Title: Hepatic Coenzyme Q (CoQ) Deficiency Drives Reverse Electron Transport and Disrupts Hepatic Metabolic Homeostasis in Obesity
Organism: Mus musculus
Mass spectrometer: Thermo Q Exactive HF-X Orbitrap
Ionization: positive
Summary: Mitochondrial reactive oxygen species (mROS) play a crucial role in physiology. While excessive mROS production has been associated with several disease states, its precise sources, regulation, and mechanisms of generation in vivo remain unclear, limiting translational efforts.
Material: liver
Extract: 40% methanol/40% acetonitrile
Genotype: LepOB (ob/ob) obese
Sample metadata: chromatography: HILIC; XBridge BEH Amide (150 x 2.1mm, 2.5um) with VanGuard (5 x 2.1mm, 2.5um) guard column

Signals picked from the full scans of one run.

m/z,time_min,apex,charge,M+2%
114.092,10.07,3.0e6,-,-
127.039,10.07,5.2e5,-,-
261.037,10.07,4.4e5,-,-
225.016,10.07,4.2e5,-,-
283.019,10.07,3.9e5,-,-
243.027,10.07,3.9e5,-,-
98.985,10.07,2.5e5,-,-
186.009,10.10,1.2e6,-,-
133.086,10.10,5.2e5,-,-
149.023,10.10,4.6e5,-,-
137.108,10.10,2.5e5,-,-
140.002,10.12,2.6e6,-,-
173.079,10.12,7.1e5,-,-
128.954,10.12,3.9e5,-,-
123.965,10.16,8.4e5,-,-
122.081,10.19,6.4e5,-,-
149.023,10.19,4.9e5,-,-
100.113,10.19,3.7e5,-,-
74.097,10.19,2.5e5,-,-
140.002,10.21,2.6e6,-,-
186.009,10.21,1.2e6,-,-
188.007,10.21,5.3e5,-,-
158.013,10.21,4.7e5,-,-
133.086,10.23,5.7e5,-,-
181.029,10.35,1.2e6,-,-
100.113,10.35,3.9e5,-,-
89.060,10.37,5.8e5,-,-
177.112,10.37,2.7e5,-,-
74.097,10.37,2.5e5,-,-
233.150,10.39,3.3e5,1,-
171.149,10.42,1.1e6,-,-
149.023,10.42,5.1e5,-,-
168.123,10.42,2.3e5,-,-
151.097,10.44,1.6e6,1,-
88.076,10.44,6.3e5,-,-
225.207,10.44,3.6e5,-,-
137.107,10.44,2.6e5,-,-
173.079,10.49,9.8e5,-,-
128.954,10.49,8.2e5,-,-
158.013,10.49,5.1e5,-,-
156.077,10.49,2.1e5,-,-
144.982,10.55,1.1e7,-,-
114.092,10.55,2.9e6,-,-
140.002,10.55,2.6e6,-,-
151.097,10.55,1.5e6,-,-
128.954,10.55,7.9e5,-,-
122.082,10.55,6.1e5,-,-
89.060,10.55,5.7e5,-,-
133.086,10.55,5.3e5,-,-
149.023,10.55,4.9e5,-,-
188.007,10.55,4.0e5,-,-
100.113,10.55,3.6e5,-,-
184.074,10.55,3.4e5,-,-
121.967,10.58,1.1e6,-,-
186.009,10.58,8.7e5,-,-
88.076,10.58,6.1e5,-,-
158.013,10.58,5.8e5,-,-
123.965,10.58,5.1e5,-,-
156.077,10.58,2.8e5,-,-
74.097,10.58,2.3e5,-,-
186.009,10.70,8.7e5,-,-
88.076,10.72,5.9e5,-,-
225.207,10.72,3.5e5,-,-
114.092,10.74,2.9e6,-,-
399.145,10.88,8.9e5,1,4
137.107,10.90,2.5e5,-,-
171.149,10.98,1.0e6,-,-
158.013,10.98,6.6e5,-,-
133.086,10.98,5.8e5,-,-
173.079,11.15,1.0e6,1,-
128.954,11.17,9.0e5,-,-
140.002,11.52,2.8e6,-,-
156.077,11.52,1.3e6,-,-
177.112,11.52,2.6e5,-,-
110.072,11.52,2.6e5,-,-
146.980,11.59,3.5e6,-,-
74.097,11.62,2.5e5,-,-
144.982,11.74,7.7e6,-,-
114.092,11.74,2.9e6,-,-
88.076,11.74,5.7e5,-,-
100.113,11.74,3.5e5,-,-
188.007,11.74,3.4e5,-,-
110.072,11.74,2.9e5,-,-
203.151,11.91,2.6e5,-,-
128.954,12.19,8.0e5,-,-
186.009,12.19,7.4e5,-,-
173.079,12.32,9.8e5,-,-
133.086,12.39,5.8e5,-,-
217.105,12.46,1.2e6,-,-
168.123,12.54,2.4e5,-,-
242.642,12.56,4.4e5,2,-
116.071,12.64,9.1e5,1,-
133.097,12.64,8.2e5,1,-
115.087,12.64,4.2e5,1,-
123.965,12.79,4.7e5,1,-
144.982,12.82,9.9e6,1,47
156.077,12.84,2.7e6,1,1
175.119,12.84,2.6e6,1,-
121.967,12.84,1.0e6,-,-
110.072,12.84,5.8e5,-,-
